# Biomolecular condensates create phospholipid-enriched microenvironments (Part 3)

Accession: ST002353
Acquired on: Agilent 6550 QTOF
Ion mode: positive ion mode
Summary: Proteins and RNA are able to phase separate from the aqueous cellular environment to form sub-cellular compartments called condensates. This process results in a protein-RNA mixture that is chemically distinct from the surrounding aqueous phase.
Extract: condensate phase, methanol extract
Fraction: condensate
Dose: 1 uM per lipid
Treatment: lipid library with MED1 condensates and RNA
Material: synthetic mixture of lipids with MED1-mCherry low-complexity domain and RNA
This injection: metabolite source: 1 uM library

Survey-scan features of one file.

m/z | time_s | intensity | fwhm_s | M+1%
927.427 | 76 | 1.6e5 | 5 | 57
869.375 | 77 | 2.8e6 | 8 | 57
901.345 | 77 | 5.4e4 | 7 | -
1177.460 | 78 | 2.2e5 | 11 | 66
801.553 | 78 | 2.0e5 | 9 | 51
1344.575 | 79 | 7.6e4 | 6 | 181
663.455 | 80 | 1.7e6 | 8 | 44
885.370 | 80 | 1.6e6 | 8 | 57
902.396 | 80 | 4.3e5 | 8 | 59
680.480 | 80 | 9.2e4 | 8 | 47
721.507 | 80 | 5.5e4 | 9 | 51
654.333 | 81 | 1.7e5 | 6 | 36
637.306 | 81 | 6.9e4 | 6 | 37
531.408 | 82 | 2.1e5 | 5 | 36
840.153 | 82 | 5.6e4 | 5 | 47
473.318 | 82 | 5.1e4 | 5 | -
592.129 | 83 | 3.7e5 | 5 | 31
485.292 | 84 | 1.4e6 | 4 | 29
502.318 | 84 | 1.3e6 | 4 | 30
392.255 | 84 | 3.7e5 | 5 | -
452.323 | 84 | 2.3e5 | 6 | 22
543.344 | 84 | 1.5e5 | 5 | 34
337.202 | 84 | 7.6e4 | 5 | -
366.373 | 85 | 8.9e4 | 12 | -
393.288 | 87 | 2.0e7 | 12 | 28
376.261 | 87 | 9.3e6 | 10 | 21
751.514 | 87 | 2.1e6 | 7 | 45
768.540 | 87 | 5.2e5 | 7 | 45
398.242 | 87 | 2.5e5 | 11 | 33
773.495 | 87 | 1.7e5 | 5 | 44
421.320 | 87 | 6.8e4 | 17 | -
338.343 | 88 | 6.5e6 | 14 | 22
675.677 | 88 | 6.0e5 | 13 | 50
226.180 | 88 | 5.9e5 | 11 | 15
244.191 | 88 | 2.1e5 | 12 | 14
209.155 | 88 | 8.1e4 | 17 | -
198.185 | 88 | 6.1e4 | 12 | -
352.321 | 90 | 3.9e5 | 10 | 23
415.212 | 90 | 3.9e5 | 10 | 25
310.311 | 90 | 1.4e5 | 11 | 22
354.336 | 90 | 1.1e5 | 10 | 24
432.238 | 91 | 1.6e5 | 10 | 27
334.310 | 91 | 7.6e4 | 15 | -
387.189 | 91 | 6.5e4 | 7 | -
473.265 | 91 | 5.2e4 | 10 | -
299.201 | 91 | 4.6e4 | 4 | -
336.326 | 92 | 6.0e5 | 9 | 24
294.206 | 93 | 3.2e5 | 5 | -
266.211 | 93 | 1.1e5 | 5 | -
448.363 | 93 | 9.4e4 | 4 | -
422.384 | 93 | 7.0e4 | 6 | -
368.316 | 93 | 6.3e4 | 10 | 29
308.294 | 93 | 4.5e4 | 8 | -
394.351 | 94 | 3.4e5 | 6 | 19
377.325 | 94 | 1.1e5 | 5 | 18
350.307 | 94 | 8.1e4 | 9 | 27
370.331 | 94 | 6.2e4 | 9 | 29
492.389 | 95 | 1.1e5 | 4 | 29
466.410 | 96 | 2.7e5 | 5 | 29
458.348 | 96 | 4.9e4 | 5 | -
228.196 | 97 | 6.9e5 | 8 | 15
438.379 | 97 | 6.8e5 | 5 | 25
536.415 | 97 | 7.9e4 | 5 | -
420.332 | 97 | 7.8e4 | 7 | -
452.394 | 97 | 7.2e4 | 4 | 27
279.093 | 98 | 2.5e5 | 4 | 19
294.178 | 98 | 1.5e5 | 11 | -
311.203 | 98 | 9.1e4 | 7 | 17
552.483 | 98 | 6.9e4 | 4 | -
214.180 | 98 | 5.6e4 | 8 | -
471.378 | 98 | 4.5e4 | 5 | -
510.437 | 99 | 3.8e5 | 5 | 30
424.363 | 99 | 1.4e5 | 5 | 28
502.373 | 99 | 8.5e4 | 4 | -
260.165 | 99 | 4.6e4 | 9 | -
381.986 | 99 | 4.6e4 | 11 | -
482.406 | 100 | 7.7e5 | 5 | 26
181.026 | 100 | 5.0e5 | 5 | -
198.052 | 100 | 1.7e5 | 5 | -
518.360 | 100 | 1.4e5 | 4 | -
496.421 | 100 | 8.9e4 | 4 | 28
1043.274 | 100 | 5.4e4 | 4 | -
1013.752 | 100 | 4.6e4 | 4 | 116
434.313 | 101 | 2.4e5 | 23 | 26
468.390 | 101 | 1.8e5 | 4 | -
288.253 | 101 | 1.2e5 | 4 | -
239.079 | 101 | 7.4e4 | 4 | -
546.400 | 101 | 7.1e4 | 4 | -
437.374 | 101 | 5.2e4 | 3 | -
526.432 | 102 | 8.2e5 | 4 | 29
570.458 | 102 | 5.7e5 | 3 | 33
554.463 | 102 | 3.6e5 | 4 | 33
598.489 | 102 | 3.4e5 | 3 | -
154.086 | 102 | 1.3e5 | 5 | -
540.446 | 102 | 7.9e4 | 3 | -
343.260 | 103 | 8.5e5 | 4 | 21
614.484 | 103 | 3.4e5 | 5 | 33
642.516 | 103 | 2.1e5 | 4 | -
603.535 | 103 | 1.8e5 | 8 | 43
575.503 | 103 | 1.5e5 | 4 | 40
549.488 | 103 | 1.2e5 | 7 | 38
220.169 | 103 | 7.7e4 | 15 | -
792.576 | 103 | 4.5e4 | 9 | 53
577.519 | 104 | 1.4e5 | 9 | 36
686.543 | 104 | 1.0e5 | 5 | 39
257.222 | 104 | 1.0e5 | 4 | -
551.503 | 104 | 8.5e4 | 13 | 37
315.081 | 105 | 7.2e6 | 38 | 10
331.054 | 105 | 1.4e5 | 26 | 13
772.615 | 105 | 9.0e4 | 5 | -
600.470 | 105 | 5.0e4 | 5 | -
773.609 | 105 | 5.0e4 | 4 | -
59.059 | 106 | 7.6e4 | 49 | -
658.510 | 107 | 2.4e5 | 5 | 35
744.583 | 108 | 4.8e4 | 4 | -
816.641 | 109 | 1.1e5 | 5 | 48
730.568 | 109 | 8.3e4 | 5 | 38
702.536 | 111 | 1.1e5 | 8 | 39
774.591 | 115 | 6.0e4 | 30 | 35
294.178 | 117 | 2.6e5 | 24 | -
221.117 | 117 | 1.2e5 | 20 | 18
325.201 | 117 | 1.1e5 | 40 | 31
308.206 | 117 | 9.6e4 | 19 | 26
307.113 | 117 | 7.2e4 | 25 | 15
773.588 | 117 | 6.4e4 | 84 | -
277.182 | 117 | 5.8e4 | 25 | -
291.180 | 117 | 4.9e4 | 20 | -
321.315 | 117 | 4.8e4 | 23 | 27
310.202 | 118 | 4.9e5 | 69 | -
294.205 | 118 | 2.5e5 | 41 | -
311.192 | 118 | 1.8e5 | 67 | -
238.143 | 118 | 5.8e4 | 68 | -
351.227 | 119 | 7.3e4 | 40 | 25
292.191 | 119 | 6.6e4 | 69 | -
746.562 | 122 | 4.5e4 | 18 | 42
254.051 | 123 | 5.4e4 | 19 | -
792.628 | 126 | 1.1e5 | 48 | 58
146.081 | 127 | 3.8e5 | 15 | 9
176.091 | 127 | 4.9e4 | 15 | -
168.101 | 134 | 5.6e4 | 6 | -
250.987 | 137 | 1.5e5 | 42 | -
590.207 | 141 | 1.1e5 | 7 | 31
573.180 | 141 | 9.6e4 | 7 | 34
792.577 | 141 | 8.9e4 | 9 | 48
466.175 | 141 | 6.1e4 | 7 | 24
603.535 | 142 | 2.8e5 | 13 | 43
577.519 | 142 | 2.8e5 | 11 | 38
551.504 | 142 | 2.6e5 | 11 | 38
516.208 | 142 | 1.2e5 | 13 | 26
549.488 | 142 | 1.1e5 | 12 | 38
276.268 | 142 | 6.5e4 | 11 | -
766.558 | 142 | 5.3e4 | 10 | 44
208.169 | 143 | 1.4e5 | 17 | -
575.503 | 143 | 1.2e5 | 11 | 39
317.057 | 143 | 4.5e4 | 34 | -
248.237 | 144 | 8.7e4 | 9 | 22
378.238 | 144 | 6.6e4 | 6 | -
555.293 | 144 | 5.0e4 | 16 | 30
262.252 | 144 | 5.0e4 | 11 | 28
220.206 | 145 | 6.1e4 | 7 | -
288.181 | 145 | 5.1e4 | 31 | 23
234.221 | 145 | 5.1e4 | 8 | -
360.362 | 146 | 6.8e4 | 5 | -
340.357 | 147 | 5.1e4 | 6 | -
312.326 | 148 | 6.3e4 | 5 | -
250.144 | 148 | 5.3e4 | 6 | -
206.103 | 149 | 1.2e6 | 17 | 9
674.463 | 149 | 6.9e4 | 50 | 45
284.295 | 149 | 6.3e4 | 6 | -
219.174 | 150 | 1.2e5 | 5 | -
262.180 | 150 | 9.7e4 | 6 | -
331.054 | 150 | 5.9e4 | 12 | -
266.212 | 151 | 1.5e5 | 6 | -
292.115 | 151 | 5.6e4 | 31 | -
219.138 | 151 | 4.4e4 | 22 | -
279.207 | 152 | 3.8e5 | 4 | -
97.064 | 153 | 7.3e4 | 14 | -
295.204 | 153 | 5.6e4 | 47 | -
254.175 | 153 | 4.5e4 | 27 | -
277.192 | 154 | 1.3e6 | 4 | 17
293.100 | 157 | 1.8e7 | 30 | 13
160.061 | 157 | 1.7e5 | 29 | -
187.072 | 157 | 1.5e5 | 24 | -
144.066 | 159 | 1.7e5 | 13 | -
162.076 | 159 | 1.0e5 | 11 | -
307.114 | 160 | 1.3e5 | 28 | 15
321.130 | 160 | 1.1e5 | 26 | -
930.191 | 160 | 4.7e4 | 155 | -
235.093 | 161 | 2.3e5 | 21 | 11
247.093 | 162 | 4.8e4 | 27 | -
192.088 | 166 | 1.1e6 | 14 | 8
176.092 | 166 | 3.4e5 | 14 | 11
158.081 | 166 | 2.7e5 | 16 | -
143.081 | 166 | 4.5e4 | 24 | -
174.077 | 169 | 1.3e6 | 14 | 9
132.066 | 170 | 6.3e4 | 30 | -
251.238 | 171 | 7.3e4 | 18 | -
209.118 | 171 | 6.4e4 | 37 | -
293.174 | 172 | 2.1e6 | 24 | 15
237.113 | 172 | 4.6e5 | 21 | 15
195.124 | 172 | 3.7e5 | 12 | 10
294.206 | 172 | 2.6e5 | 18 | 18
225.149 | 172 | 4.4e4 | 22 | -
131.082 | 173 | 6.7e4 | 26 | -
159.078 | 174 | 8.6e4 | 26 | -
293.181 | 178 | 2.1e6 | 19 | 15
237.120 | 178 | 4.5e5 | 19 | 15
294.212 | 178 | 2.4e5 | 35 | -
221.125 | 178 | 9.4e4 | 19 | -
277.197 | 178 | 9.2e4 | 19 | -
132.073 | 178 | 6.1e4 | 19 | -
262.137 | 179 | 1.2e5 | 12 | -
235.100 | 182 | 2.3e5 | 17 | -
158.089 | 182 | 1.2e5 | 15 | -
139.058 | 182 | 6.1e4 | 14 | -
307.121 | 183 | 9.2e4 | 19 | -
259.139 | 185 | 4.6e4 | 16 | -
316.091 | 185 | 4.4e4 | 18 | -
293.107 | 188 | 1.6e7 | 19 | 13
189.094 | 188 | 3.0e5 | 19 | -
160.068 | 188 | 1.4e5 | 19 | -
129.073 | 188 | 4.5e4 | 19 | -
187.079 | 189 | 1.4e5 | 17 | -
260.173 | 190 | 4.8e4 | 22 | -
131.088 | 191 | 7.2e4 | 19 | -
143.088 | 191 | 4.7e4 | 17 | -
256.177 | 199 | 3.5e5 | 11 | 15
260.166 | 200 | 4.6e4 | 200 | -
261.132 | 201 | 1.0e5 | 12 | -
250.130 | 206 | 8.8e4 | 17 | -
220.170 | 211 | 4.5e4 | 106 | -
131.082 | 216 | 7.5e4 | 218 | -
187.072 | 221 | 1.4e5 | 324 | -
159.077 | 221 | 1.1e5 | 189 | -
262.129 | 223 | 5.5e4 | 18 | -
227.176 | 228 | 8.7e4 | 24 | -
300.203 | 232 | 2.3e6 | 19 | 13
283.176 | 232 | 1.5e6 | 19 | 13
305.158 | 233 | 1.8e5 | 19 | 14
129.066 | 249 | 4.6e4 | 222 | -
294.102 | 253 | 2.1e6 | 275 | -
189.087 | 255 | 3.2e5 | 303 | -
293.100 | 257 | 1.7e7 | 296 | -
295.104 | 257 | 3.5e5 | 276 | -
247.093 | 258 | 5.5e4 | 273 | -
160.061 | 261 | 1.4e5 | 277 | -
294.209 | 263 | 1.3e5 | 4 | -
327.202 | 273 | 4.4e5 | 22 | 17
344.229 | 274 | 2.7e6 | 20 | 15
349.184 | 275 | 7.3e4 | 21 | -
265.140 | 294 | 7.4e4 | 19 | -
172.097 | 297 | 6.2e4 | 19 | -
294.206 | 300 | 1.4e5 | 26 | -
215.103 | 307 | 5.2e4 | 20 | -
744.554 | 319 | 6.4e4 | 24 | -
388.255 | 320 | 1.1e6 | 18 | 18
371.228 | 320 | 6.5e4 | 18 | -
716.523 | 321 | 8.2e4 | 23 | 43
718.537 | 325 | 4.9e4 | 23 | 42
690.507 | 327 | 8.9e4 | 19 | 41
292.114 | 337 | 7.6e4 | 85 | -
571.430 | 347 | 4.8e4 | 14 | 61
432.281 | 358 | 5.6e5 | 15 | 21
266.212 | 365 | 4.5e4 | 211 | -
294.209 | 368 | 1.2e5 | 18 | -
593.443 | 371 | 6.5e4 | 15 | 68
194.103 | 372 | 6.0e4 | 12 | -
321.130 | 376 | 1.8e5 | 13 | 14
476.307 | 389 | 3.6e5 | 12 | 22
615.457 | 391 | 8.8e4 | 13 | 66
219.174 | 393 | 4.8e4 | 80 | -
453.344 | 399 | 7.2e4 | 12 | -
637.470 | 409 | 8.9e4 | 12 | 74
279.207 | 417 | 2.3e5 | 62 | 18
520.333 | 418 | 1.9e5 | 12 | 24
143.082 | 423 | 7.1e4 | 275 | -
659.483 | 428 | 8.2e4 | 13 | 75
921.244 | 429 | 1.1e5 | 16 | 33
317.057 | 430 | 6.8e4 | 18 | -
134.081 | 433 | 1.5e5 | 12 | -
295.202 | 434 | 5.6e4 | 98 | -
564.359 | 445 | 1.2e5 | 12 | 27
681.496 | 445 | 8.3e4 | 11 | 77
277.192 | 448 | 1.6e6 | 63 | 17
166.086 | 449 | 6.1e4 | 9 | -
235.093 | 456 | 4.5e5 | 37 | -
236.096 | 459 | 4.7e4 | 35 | -
371.076 | 460 | 9.8e4 | 172 | -
703.509 | 461 | 6.6e4 | 12 | 81
132.066 | 464 | 5.8e4 | 326 | -
608.386 | 471 | 8.2e4 | 12 | 32
194.103 | 472 | 3.4e6 | 10 | 8
259.130 | 472 | 5.3e4 | 11 | -
399.358 | 473 | 5.7e4 | 10 | 28
235.180 | 474 | 6.5e4 | 62 | -
725.522 | 476 | 4.8e4 | 13 | 77
132.102 | 477 | 9.2e4 | 10 | -
424.270 | 478 | 4.9e4 | 10 | -
59.059 | 478 | 4.9e4 | 188 | -
127.073 | 480 | 5.0e4 | 12 | -
371.327 | 484 | 1.4e5 | 10 | 24
176.056 | 488 | 3.1e5 | 17 | 7
190.072 | 488 | 1.8e5 | 16 | 8
351.228 | 488 | 7.2e4 | 102 | -
130.050 | 488 | 5.7e4 | 17 | -
102.055 | 488 | 5.3e4 | 17 | -
230.064 | 489 | 5.8e4 | 22 | -
652.412 | 495 | 5.6e4 | 13 | 33
315.081 | 496 | 2.1e6 | 59 | 10
343.296 | 496 | 2.7e5 | 10 | 20
321.130 | 498 | 2.3e6 | 36 | 12
343.111 | 499 | 1.1e5 | 18 | 15
347.183 | 501 | 8.5e4 | 26 | 22
122.082 | 501 | 5.4e4 | 44 | -
177.087 | 501 | 5.3e4 | 47 | -
333.168 | 502 | 1.1e5 | 20 | 18
332.184 | 502 | 4.5e4 | 25 | -
734.572 | 509 | 2.1e6 | 12 | 42
812.548 | 509 | 2.7e5 | 12 | 48
274.104 | 509 | 5.7e4 | 25 | -
178.071 | 512 | 1.1e5 | 20 | 9
180.087 | 514 | 7.7e5 | 12 | 7
310.202 | 514 | 2.1e5 | 76 | -
306.130 | 514 | 6.0e4 | 23 | -
219.138 | 516 | 6.2e4 | 46 | -
294.179 | 516 | 2.1e5 | 75 | -
294.205 | 516 | 2.1e5 | 80 | -
209.118 | 516 | 6.2e4 | 75 | -
311.187 | 518 | 4.7e5 | 48 | 20
118.086 | 518 | 8.2e4 | 9 | -
650.476 | 520 | 7.4e4 | 8 | 39
264.083 | 521 | 1.8e5 | 10 | 11
1243.883 | 528 | 6.3e5 | 9 | 71
622.447 | 529 | 1.1e7 | 17 | 34
625.454 | 531 | 1.1e5 | 17 | -
644.426 | 531 | 8.7e4 | 15 | 34
700.424 | 535 | 9.0e5 | 10 | 42
134.044 | 538 | 1.2e5 | 14 | 6
306.130 | 539 | 6.7e4 | 25 | -
359.007 | 539 | 4.9e4 | 10 | 12
355.011 | 540 | 1.3e5 | 10 | 13
120.065 | 540 | 7.8e4 | 9 | -
220.093 | 541 | 8.5e4 | 18 | -
187.071 | 542 | 1.3e5 | 17 | 11
231.061 | 542 | 9.4e4 | 9 | 10
293.099 | 543 | 3.0e6 | 20 | 11
189.087 | 543 | 6.5e4 | 23 | -
310.202 | 545 | 2.2e5 | 24 | -
349.018 | 548 | 4.9e5 | 12 | 16
221.117 | 548 | 1.2e5 | 34 | -
209.118 | 548 | 6.6e4 | 26 | 21
185.092 | 548 | 5.7e4 | 17 | 13
697.028 | 548 | 4.6e4 | 10 | 44
220.145 | 548 | 4.6e4 | 15 | -
321.130 | 549 | 3.3e6 | 28 | 12
237.113 | 549 | 3.4e5 | 27 | 15
311.187 | 551 | 5.7e5 | 22 | 21
225.149 | 552 | 4.3e5 | 28 | 16
325.202 | 552 | 3.7e5 | 26 | 22
251.237 | 552 | 1.0e5 | 31 | 19
219.138 | 552 | 7.2e4 | 23 | -
223.206 | 552 | 6.6e4 | 129 | 19
235.093 | 552 | 6.2e4 | 22 | -
132.066 | 553 | 2.2e5 | 22 | 7
122.081 | 553 | 7.5e4 | 22 | -
159.077 | 553 | 5.7e4 | 13 | -
237.221 | 553 | 4.6e4 | 36 | 21
315.080 | 554 | 3.3e5 | 22 | 11
118.050 | 554 | 1.1e5 | 22 | 6
333.168 | 554 | 8.3e4 | 22 | 20
351.228 | 554 | 8.1e4 | 27 | 31
347.183 | 554 | 6.6e4 | 22 | 25
59.059 | 555 | 6.3e4 | 27 | -
164.092 | 556 | 1.2e6 | 7 | 7
118.086 | 556 | 6.7e4 | 15 | -
343.111 | 558 | 1.0e5 | 35 | 15
519.489 | 558 | 5.9e4 | 11 | 40
290.269 | 561 | 1.2e5 | 10 | -
329.097 | 562 | 2.4e6 | 28 | 11
291.130 | 562 | 4.4e4 | 15 | -
588.297 | 564 | 5.9e4 | 10 | -
510.321 | 565 | 9.9e5 | 10 | 25
307.116 | 568 | 2.0e7 | 32 | 15
201.087 | 568 | 8.5e4 | 23 | -
174.076 | 569 | 1.1e5 | 29 | -
261.108 | 569 | 1.1e5 | 26 | -
203.103 | 571 | 1.9e5 | 26 | -
385.091 | 572 | 1.5e5 | 29 | 18
263.088 | 573 | 3.8e5 | 14 | 11
249.109 | 576 | 9.7e5 | 13 | 11
205.082 | 577 | 7.9e4 | 19 | -
315.081 | 580 | 1.5e5 | 8 | -
306.130 | 580 | 4.6e4 | 32 | -
293.099 | 581 | 9.4e5 | 8 | 11
360.363 | 581 | 1.9e5 | 11 | 26
127.050 | 582 | 2.5e5 | 9 | -
203.067 | 583 | 8.2e4 | 8 | -
107.049 | 583 | 5.7e4 | 10 | -
134.060 | 584 | 1.6e5 | 10 | -
163.086 | 584 | 8.7e4 | 10 | -
